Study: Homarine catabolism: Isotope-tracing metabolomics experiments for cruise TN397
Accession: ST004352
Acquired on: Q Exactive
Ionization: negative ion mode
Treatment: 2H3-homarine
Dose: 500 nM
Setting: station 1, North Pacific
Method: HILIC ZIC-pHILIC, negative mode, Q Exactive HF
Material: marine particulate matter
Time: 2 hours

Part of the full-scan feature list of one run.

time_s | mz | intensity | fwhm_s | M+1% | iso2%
672 | 93.0003 | 5.2e4 | 21 | - | -
672 | 191.0563 | 4.1e4 | 15 | - | -
673 | 85.0284 | 1.9e5 | 21 | - | -
674 | 61.0271 | 8.0e4 | 8 | - | -
674 | 190.9744 | 7.5e4 | 19 | - | -
674 | 312.1304 | 4.3e4 | 8 | - | -
675 | 66.0085 | 2.9e5 | 4 | - | -
675 | 87.0076 | 1.6e5 | 296 | - | -
675 | 72.9919 | 7.5e4 | 10 | - | -
675 | 76.0029 | 7.1e4 | 22 | - | -
675 | 94.0036 | 6.1e4 | 19 | - | -
675 | 167.0569 | 4.7e4 | 13 | - | -
675 | 151.0392 | 4.6e4 | 10 | - | -
677 | 61.1149 | 1.6e5 | 38 | - | -
678 | 99.0189 | 1.8e5 | 21 | - | -
678 | 191.0934 | 4.4e4 | 9 | - | -
679 | 61.0029 | 9.3e4 | 14 | - | -
680 | 178.0365 | 1.3e5 | 11 | - | -
680 | 61.0045 | 6.1e4 | 19 | - | -
680 | 193.0138 | 4.6e4 | 6 | - | -
681 | 289.0419 | 1.4e5 | 11 | - | -
681 | 347.0326 | 4.1e4 | 9 | - | -
682 | 535.1524 | 9.1e4 | 5 | - | -
683 | 441.0379 | 7.8e4 | 7 | - | -
684 | 88.0393 | 8.2e4 | 10 | - | -
684 | 117.0911 | 6.1e4 | 32 | - | -
684 | 237.0614 | 4.2e4 | 7 | - | -
685 | 122.0349 | 2.1e5 | 5 | - | -
685 | 76.0029 | 1.2e5 | 10 | - | -
685 | 289.0545 | 6.8e4 | 9 | - | -
685 | 195.0507 | 6.7e4 | 7 | - | -
685 | 157.0114 | 5.3e4 | 21 | - | -
685 | 98.0349 | 4.8e4 | 30 | - | -
685 | 174.0667 | 4.3e4 | 5 | - | -
686 | 115.0390 | 1.9e5 | 18 | - | -
686 | 127.0503 | 1.1e5 | 10 | - | -
686 | 61.0270 | 8.7e4 | 16 | - | -
686 | 82.9598 | 4.1e4 | 8 | - | -
686 | 259.9365 | 3.9e4 | 5 | - | -
687 | 168.0147 | 4.3e4 | 8 | - | -
688 | 61.0359 | 9.6e4 | 22 | - | -
688 | 331.1150 | 7.9e4 | 9 | - | -
688 | 135.9701 | 5.7e4 | 93 | - | -
689 | 131.0453 | 6.4e4 | 7 | - | -
689 | 185.0413 | 5.3e4 | 8 | - | -
689 | 73.0158 | 5.8e4 | 60 | - | -
689 | 172.9763 | 5.6e4 | 16 | - | -
689 | 107.0371 | 4.9e4 | 12 | - | -
689 | 243.0994 | 4.2e4 | 7 | - | -
690 | 173.0453 | 1.0e5 | 10 | - | -
691 | 76.9869 | 2.2e5 | 6 | - | -
691 | 72.0080 | 7.3e4 | 44 | - | -
691 | 104.0243 | 5.1e4 | 23 | - | -
691 | 146.0544 | 4.5e4 | 7 | - | -
691 | 200.0939 | 4.2e4 | 13 | - | -
691 | 151.0392 | 4.1e4 | 11 | - | -
691 | 191.0932 | 3.8e4 | 11 | - | -
691 | 174.0780 | 3.8e4 | 15 | - | -
691 | 167.0569 | 3.7e4 | 7 | - | -
692 | 110.0237 | 4.6e4 | 42 | - | -
693 | 92.9588 | 1.5e5 | 81 | - | -
693 | 172.0623 | 1.0e5 | 24 | - | -
693 | 143.0350 | 4.3e4 | 13 | - | -
694 | 71.0127 | 2.8e5 | 12 | - | -
694 | 219.0508 | 9.5e4 | 9 | - | -
694 | 61.0270 | 7.3e4 | 5 | - | -
694 | 116.0343 | 3.9e4 | 28 | - | -
695 | 190.9744 | 7.0e4 | 38 | - | -
695 | 318.0962 | 5.1e4 | 11 | - | -
695 | 283.6376 | 4.3e4 | 10 | - | -
697 | 119.0605 | 6.5e4 | 52 | - | -
697 | 162.0778 | 3.8e4 | 10 | - | -
697 | 94.9307 | 3.7e4 | 7 | - | -
698 | 90.0087 | 1.7e5 | 17 | - | -
698 | 183.0671 | 5.4e4 | 7 | - | -
698 | 95.0278 | 4.2e4 | 7 | - | -
700 | 61.0269 | 1.2e5 | 19 | - | -
700 | 77.9685 | 7.1e4 | 54 | - | -
701 | 134.9597 | 2.6e5 | 33 | - | -
701 | 88.0393 | 4.1e4 | 8 | - | -
702 | 174.9542 | 1.4e5 | 19 | - | -
702 | 214.0804 | 1.1e5 | 15 | - | -
702 | 146.0450 | 5.1e4 | 6 | - | -
703 | 209.9339 | 8.3e4 | 16 | - | -
703 | 156.9432 | 4.9e4 | 15 | - | -
703 | 123.0554 | 2.3e5 | 31 | - | -
703 | 186.0780 | 1.4e5 | 16 | - | -
703 | 202.0731 | 8.9e4 | 23 | - | -
703 | 104.0343 | 8.7e4 | 8 | - | -
703 | 161.0454 | 8.5e4 | 23 | - | -
703 | 89.0134 | 8.2e4 | 17 | - | -
703 | 119.0241 | 8.2e4 | 25 | - | -
703 | 146.0352 | 6.9e4 | 34 | - | -
703 | 164.0459 | 6.4e4 | 13 | - | -
704 | 120.0557 | 3.6e5 | 30 | - | -
704 | 118.0401 | 3.1e5 | 5 | - | -
704 | 134.0350 | 2.8e5 | 23 | - | -
704 | 130.0401 | 2.8e5 | 9 | - | -
704 | 107.0433 | 2.7e5 | 5 | - | -
704 | 122.0350 | 2.6e5 | 15 | - | -
704 | 171.0670 | 2.2e5 | 10 | - | -
704 | 157.0512 | 2.1e5 | 31 | - | -
704 | 76.9869 | 2.1e5 | 4 | - | -
704 | 150.0665 | 2.0e5 | 12 | - | -
704 | 66.0085 | 2.0e5 | 9 | - | -
704 | 159.0669 | 2.0e5 | 6 | - | -
704 | 162.0666 | 1.4e5 | 15 | - | -
704 | 175.0618 | 1.4e5 | 10 | - | -
704 | 108.0193 | 1.4e5 | 28 | - | -
704 | 96.9837 | 1.3e5 | 27 | - | -
704 | 116.0244 | 1.1e5 | 6 | - | -
704 | 144.0559 | 1.1e5 | 4 | - | -
704 | 187.0617 | 9.1e4 | 6 | - | -
704 | 108.0557 | 8.9e4 | 6 | - | -
704 | 134.0714 | 8.4e4 | 11 | - | -
704 | 198.0783 | 7.9e4 | 17 | - | -
704 | 160.0509 | 7.5e4 | 10 | - | -
704 | 190.0729 | 7.4e4 | 8 | - | -
704 | 184.0623 | 4.6e4 | 24 | - | -
704 | 158.0717 | 4.1e4 | 11 | - | -
705 | 173.9569 | 1.9e5 | 26 | - | -
705 | 232.9247 | 1.8e5 | 18 | - | -
705 | 129.0548 | 8.0e4 | 62 | - | -
705 | 310.9024 | 6.6e4 | 17 | - | -
705 | 212.9375 | 6.3e4 | 14 | - | -
705 | 288.9093 | 4.8e4 | 22 | - | -
705 | 156.0559 | 4.6e4 | 13 | - | -
705 | 195.9056 | 4.6e4 | 18 | - | -
705 | 211.9311 | 4.2e4 | 9 | - | -
706 | 210.9314 | 3.1e5 | 24 | - | -
706 | 100.9846 | 1.1e5 | 148 | - | -
706 | 237.1244 | 7.7e4 | 58 | - | -
706 | 346.0563 | 7.6e4 | 16 | - | -
706 | 78.9657 | 7.2e4 | 35 | - | -
706 | 82.9598 | 5.8e4 | 99 | - | -
706 | 155.9462 | 5.0e4 | 24 | - | -
706 | 192.9507 | 4.7e4 | 29 | - | -
707 | 194.9055 | 2.2e5 | 50 | - | -
707 | 61.1149 | 1.9e5 | 18 | - | -
707 | 152.9704 | 9.8e4 | 33 | - | -
708 | 61.0166 | 3.8e5 | 5 | - | -
708 | 286.9123 | 1.1e5 | 23 | - | -
708 | 235.9535 | 6.8e4 | 39 | - | -
709 | 84.0192 | 1.0e5 | 11 | - | -
709 | 170.9962 | 5.7e4 | 82 | - | -
710 | 61.0361 | 7.6e4 | 18 | - | -
710 | 147.0292 | 6.3e4 | 19 | - | -
710 | 112.0142 | 5.0e4 | 22 | - | -
710 | 215.0096 | 3.9e4 | 8 | - | -
711 | 101.0597 | 2.4e5 | 72 | - | -
711 | 214.0807 | 9.3e4 | 16 | - | -
711 | 214.0483 | 6.9e4 | 11 | - | -
711 | 228.0698 | 4.6e4 | 18 | - | -
712 | 72.0079 | 5.3e4 | 8 | - | -
712 | 169.0976 | 4.9e4 | 9 | - | -
712 | 68.0243 | 4.1e4 | 14 | - | -
713 | 143.1069 | 1.8e5 | 77 | - | -
714 | 116.9275 | 3.1e5 | 88 | - | -
715 | 136.9571 | 4.3e4 | 27 | - | -
715 | 141.0006 | 7.1e4 | 60 | - | -
715 | 188.0564 | 5.9e4 | 20 | - | -
717 | 172.9763 | 4.4e4 | 9 | - | -
719 | 211.9121 | 5.9e4 | 4 | - | -
719 | 93.0003 | 5.7e4 | 39 | - | -
719 | 94.9307 | 4.6e4 | 4 | - | -
720 | 61.0017 | 1.2e5 | 6 | - | -
720 | 133.0591 | 7.6e4 | 16 | - | -
720 | 187.0620 | 6.7e4 | 16 | - | -
720 | 135.0667 | 6.6e4 | 17 | - | -
720 | 132.9933 | 6.5e4 | 9 | - | -
720 | 216.0890 | 5.1e4 | 19 | - | -
721 | 183.0671 | 4.4e4 | 5 | - | -
721 | 99.0077 | 4.1e4 | 12 | - | -
723 | 113.0346 | 1.0e5 | 49 | - | -
723 | 61.0362 | 6.7e4 | 30 | - | -
723 | 129.0296 | 6.4e4 | 82 | - | -
723 | 139.0505 | 6.0e4 | 13 | - | -
723 | 164.0460 | 5.9e4 | 12 | - | -
724 | 124.0506 | 2.2e5 | 15 | - | -
724 | 98.0349 | 6.9e4 | 11 | - | -
724 | 120.0193 | 5.3e4 | 10 | - | -
724 | 115.0503 | 4.0e4 | 8 | - | -
725 | 168.0272 | 9.4e4 | 12 | - | -
725 | 214.0812 | 8.2e4 | 18 | - | -
725 | 164.0823 | 4.3e4 | 10 | - | -
725 | 151.0392 | 4.3e4 | 19 | - | -
726 | 91.0210 | 3.1e5 | 97 | - | -
727 | 320.0113 | 7.0e4 | 9 | - | -
727 | 244.0165 | 6.7e4 | 14 | - | -
727 | 128.0344 | 4.2e5 | 14 | - | -
727 | 122.0349 | 2.1e5 | 10 | - | -
727 | 177.0777 | 1.1e5 | 11 | - | -
727 | 165.0776 | 7.7e4 | 23 | - | -
727 | 135.0554 | 7.7e4 | 19 | - | -
727 | 127.0503 | 7.1e4 | 12 | - | -
727 | 135.0302 | 5.2e4 | 27 | - | -
727 | 91.0389 | 5.2e4 | 57 | - | -
727 | 188.0230 | 4.7e4 | 5 | - | -
727 | 226.0182 | 4.1e4 | 7 | - | -
728 | 93.0335 | 2.9e5 | 124 | - | -
728 | 186.0254 | 2.2e5 | 16 | - | -
728 | 194.9965 | 1.0e5 | 12 | - | -
728 | 315.0689 | 4.6e4 | 8 | - | -
728 | 107.0371 | 4.4e4 | 29 | - | -
729 | 377.0858 | 5.2e4 | 8 | - | -
729 | 202.0031 | 4.2e4 | 8 | - | -
730 | 341.1093 | 3.1e5 | 12 | 15 | -
730 | 124.0284 | 3.8e4 | 6 | - | -
731 | 181.0137 | 1.1e5 | 15 | - | -
731 | 143.0343 | 5.7e4 | 18 | - | -
731 | 169.0977 | 3.7e4 | 10 | - | -
732 | 160.0621 | 5.0e4 | 42 | - | -
732 | 116.0343 | 4.7e4 | 10 | - | -
734 | 61.0272 | 9.0e4 | 32 | - | -
734 | 211.9120 | 5.9e4 | 14 | - | -
734 | 117.9277 | 5.8e4 | 59 | - | -
736 | 157.0114 | 5.5e4 | 14 | - | -
737 | 172.0622 | 6.5e4 | 15 | - | -
737 | 61.0038 | 6.3e4 | 14 | - | -
737 | 150.0300 | 4.9e4 | 11 | - | -
737 | 112.0394 | 4.7e4 | 10 | - | -
738 | 120.0557 | 2.9e5 | 43 | - | -
738 | 122.0349 | 2.1e5 | 6 | - | -
738 | 214.0798 | 8.6e4 | 20 | - | -
738 | 140.0456 | 4.8e4 | 18 | - | -
738 | 96.9590 | 4.5e4 | 19 | - | -
739 | 161.0826 | 5.2e4 | 36 | - | -
739 | 131.0817 | 3.9e4 | 8 | - | -
739 | 166.0537 | 2.9e5 | 39 | - | -
739 | 174.0878 | 5.1e4 | 9 | - | -
740 | 61.0264 | 6.7e4 | 7 | - | -
740 | 110.0237 | 5.3e4 | 54 | - | -
741 | 139.0504 | 5.8e4 | 78 | - | -
742 | 192.9720 | 4.9e4 | 9 | - | -
744 | 76.9869 | 2.6e5 | 4 | - | -
745 | 172.0097 | 5.9e4 | 11 | - | -
746 | 88.0393 | 1.4e5 | 12 | - | -
746 | 61.0269 | 1.0e5 | 16 | - | -
746 | 104.0243 | 6.1e4 | 13 | - | -
747 | 61.0039 | 5.6e4 | 6 | - | -
747 | 115.0503 | 3.8e4 | 5 | - | -
748 | 116.0343 | 5.8e4 | 15 | - | -
748 | 159.0295 | 4.6e4 | 8 | - | -
749 | 228.0699 | 4.4e4 | 30 | - | -
749 | 115.0027 | 4.0e4 | 17 | - | -
750 | 214.0805 | 8.4e4 | 31 | - | -
752 | 61.0034 | 7.4e4 | 20 | - | -
752 | 140.0457 | 4.5e4 | 7 | - | -
752 | 122.0349 | 1.7e5 | 10 | - | -
752 | 80.0107 | 4.3e4 | 12 | - | -
752 | 135.0302 | 4.0e4 | 6 | - | -
752 | 84.0272 | 4.0e4 | 9 | - | -
753 | 151.0392 | 3.9e4 | 15 | - | -
755 | 135.0554 | 6.0e4 | 16 | - | -
755 | 98.0349 | 5.4e4 | 7 | - | -
755 | 133.0591 | 4.9e4 | 9 | - | -
755 | 198.9557 | 4.0e4 | 11 | - | -
758 | 166.0616 | 3.8e4 | 18 | - | -
759 | 66.0085 | 2.4e5 | 7 | - | -
759 | 108.0193 | 1.6e5 | 12 | - | -
759 | 127.0503 | 5.9e4 | 33 | - | -
759 | 184.0623 | 5.3e4 | 12 | - | -
759 | 108.0386 | 4.4e4 | 19 | - | -
760 | 73.0158 | 6.9e4 | 27 | - | -
760 | 129.0297 | 5.7e4 | 63 | - | -
760 | 159.0296 | 4.3e4 | 11 | - | -
761 | 132.9834 | 4.3e5 | 49 | - | -
761 | 61.0174 | 3.8e5 | 7 | - | -
761 | 199.1700 | 4.2e4 | 7 | - | -
761 | 216.0890 | 3.8e4 | 12 | - | -
762 | 109.9409 | 3.9e4 | 11 | - | -
764 | 225.0891 | 4.1e4 | 9 | - | -
765 | 129.0184 | 5.4e4 | 14 | - | -
766 | 84.0273 | 6.3e4 | 11 | - | -
766 | 164.0458 | 3.7e4 | 22 | - | -
767 | 98.0349 | 5.5e4 | 13 | - | -
770 | 147.0290 | 2.5e5 | 13 | - | -
770 | 91.0389 | 3.8e4 | 6 | - | -
771 | 143.1069 | 1.8e5 | 67 | - | -
773 | 112.9846 | 3.9e4 | 9 | - | -
774 | 99.0077 | 5.3e4 | 12 | - | -
775 | 116.0788 | 5.0e4 | 18 | - | -
775 | 61.0048 | 4.2e4 | 11 | - | -
775 | 198.9558 | 4.1e4 | 12 | - | -
776 | 135.9442 | 3.4e5 | 88 | - | -
776 | 117.9277 | 3.7e4 | 23 | - | -
777 | 61.0359 | 9.2e4 | 43 | - | -
777 | 61.0270 | 8.4e4 | 31 | - | -
777 | 61.0369 | 4.7e4 | 6 | - | -
777 | 135.0667 | 4.6e4 | 34 | - | -
777 | 257.9392 | 4.6e4 | 7 | - | -
778 | 214.0809 | 8.2e4 | 19 | - | -
778 | 151.0392 | 3.7e4 | 21 | - | -
779 | 341.1094 | 3.9e4 | 10 | - | -
780 | 107.0433 | 2.4e5 | 21 | - | -
780 | 76.9869 | 1.5e5 | 9 | - | -
781 | 187.0620 | 6.3e4 | 30 | - | -
781 | 164.0824 | 5.0e4 | 31 | - | -
781 | 164.0459 | 4.1e4 | 20 | - | -
782 | 61.0175 | 3.8e5 | 6 | - | -
782 | 165.0776 | 5.2e4 | 34 | - | -
783 | 145.0134 | 1.2e5 | 11 | - | -
783 | 92.0324 | 4.0e4 | 31 | - | -
783 | 160.0622 | 3.8e4 | 9 | - | -
784 | 122.0350 | 2.6e5 | 29 | - | -
784 | 76.0028 | 9.5e4 | 11 | - | -
784 | 202.0732 | 6.0e4 | 38 | - | -
784 | 104.0244 | 5.5e4 | 32 | - | -
784 | 161.0826 | 5.4e4 | 15 | - | -
784 | 108.0386 | 5.2e4 | 12 | - | -
784 | 151.0617 | 4.5e4 | 20 | - | -
784 | 150.0301 | 4.2e4 | 16 | - | -
785 | 137.9397 | 1.4e5 | 94 | - | -
786 | 131.0355 | 2.6e5 | 30 | - | -
786 | 158.0464 | 6.5e4 | 7 | - | -
786 | 133.0591 | 5.9e4 | 13 | - | -
786 | 107.0371 | 5.1e4 | 23 | - | -
786 | 142.0401 | 4.9e4 | 20 | - | -
786 | 120.0193 | 4.9e4 | 43 | - | -
786 | 184.0623 | 4.3e4 | 17 | - | -
788 | 177.0400 | 1.2e5 | 10 | - | -
788 | 93.0003 | 5.9e4 | 120 | - | -
788 | 156.9423 | 4.0e4 | 22 | - | -
790 | 94.0036 | 4.5e4 | 33 | - | -
790 | 199.1700 | 3.8e4 | 13 | - | -
790 | 160.0622 | 5.4e4 | 11 | - | -
793 | 166.0537 | 2.3e5 | 104 | - | -
794 | 61.0040 | 8.2e4 | 15 | - | -
794 | 257.9393 | 4.4e4 | 14 | - | -
795 | 91.0210 | 3.7e5 | 123 | - | -
795 | 61.0272 | 8.3e4 | 34 | - | -
795 | 146.0352 | 5.6e4 | 26 | - | -
795 | 143.0705 | 4.6e4 | 25 | - | -
796 | 113.0234 | 3.7e4 | 13 | - | -
797 | 99.0076 | 6.7e4 | 7 | - | -
797 | 98.9729 | 4.2e4 | 26 | - | -
797 | 228.0698 | 3.8e4 | 7 | - | -
799 | 112.0394 | 5.1e4 | 37 | - | -
801 | 109.9410 | 4.9e4 | 45 | - | -
803 | 175.0242 | 3.8e5 | 9 | - | -
805 | 122.0349 | 2.0e5 | 5 | - | -
805 | 164.0824 | 4.2e4 | 8 | - | -
805 | 135.0667 | 3.8e4 | 26 | - | -
806 | 61.0174 | 3.8e5 | 5 | - | -
806 | 72.0080 | 6.6e4 | 144 | - | -
806 | 61.0094 | 4.9e4 | 7 | - | -
806 | 150.0301 | 3.9e4 | 7 | - | -
807 | 191.9752 | 7.2e4 | 61 | - | -
807 | 93.0186 | 5.7e4 | 7 | - | -
807 | 112.0142 | 4.8e4 | 69 | - | -
807 | 283.6374 | 4.3e4 | 146 | - | -
807 | 94.0036 | 3.9e4 | 9 | - | -
808 | 61.0271 | 8.3e4 | 10 | - | -
808 | 146.0352 | 4.7e4 | 6 | - | -
809 | 115.0027 | 9.1e4 | 17 | - | -
810 | 127.0503 | 6.7e4 | 69 | - | -
812 | 93.0196 | 5.2e4 | 7 | - | -
814 | 157.0114 | 4.8e4 | 54 | - | -
815 | 172.9763 | 9.1e4 | 93 | - | -
815 | 205.1595 | 7.1e4 | 38 | - | -
815 | 148.1124 | 3.7e4 | 9 | - | -
816 | 61.0271 | 9.0e4 | 14 | - | -
816 | 91.0389 | 5.0e4 | 45 | - | -
817 | 101.0597 | 2.6e5 | 99 | - | -
817 | 212.2356 | 4.6e4 | 11 | - | -
819 | 122.0349 | 2.4e5 | 6 | - | -
819 | 184.0625 | 6.4e4 | 5 | - | -
820 | 126.0299 | 3.8e4 | 14 | - | -
822 | 214.0813 | 1.1e5 | 22 | - | -
822 | 237.1242 | 4.6e4 | 7 | - | -
823 | 61.0011 | 3.6e5 | 15 | - | -
825 | 156.0561 | 3.8e4 | 15 | - | -
826 | 120.0193 | 7.1e4 | 13 | - | -
826 | 225.0891 | 5.6e4 | 7 | - | -
826 | 210.0785 | 4.3e4 | 15 | - | -
827 | 138.0665 | 1.5e5 | 8 | - | -
827 | 149.0461 | 1.4e5 | 33 | - | -
827 | 104.0244 | 7.3e4 | 38 | - | -
827 | 135.0303 | 6.5e4 | 42 | - | -
827 | 108.0385 | 5.6e4 | 12 | - | -
827 | 137.0459 | 5.5e4 | 6 | - | -
827 | 94.0036 | 4.7e4 | 9 | - | -
827 | 164.0824 | 4.5e4 | 13 | - | -
827 | 96.0556 | 1.3e5 | 47 | - | -
827 | 108.0557 | 8.9e4 | 14 | - | -
827 | 173.0462 | 7.9e4 | 55 | - | -
827 | 165.0406 | 3.8e4 | 14 | - | -
831 | 174.0780 | 4.9e4 | 14 | - | -
831 | 150.0301 | 4.5e4 | 20 | - | -
832 | 61.0175 | 3.2e5 | 17 | - | -
832 | 214.0804 | 1.3e5 | 14 | - | -
832 | 211.9121 | 5.2e4 | 17 | - | -
833 | 289.0335 | 7.5e4 | 20 | - | -
833 | 199.1701 | 4.3e4 | 16 | - | -
834 | 122.0350 | 3.1e5 | 13 | - | -
834 | 76.9869 | 2.7e5 | 5 | - | -
834 | 108.0193 | 2.0e5 | 28 | - | -
834 | 111.0190 | 1.6e5 | 38 | - | -
834 | 137.0348 | 1.3e5 | 26 | - | -
834 | 67.0290 | 1.1e5 | 44 | - | -
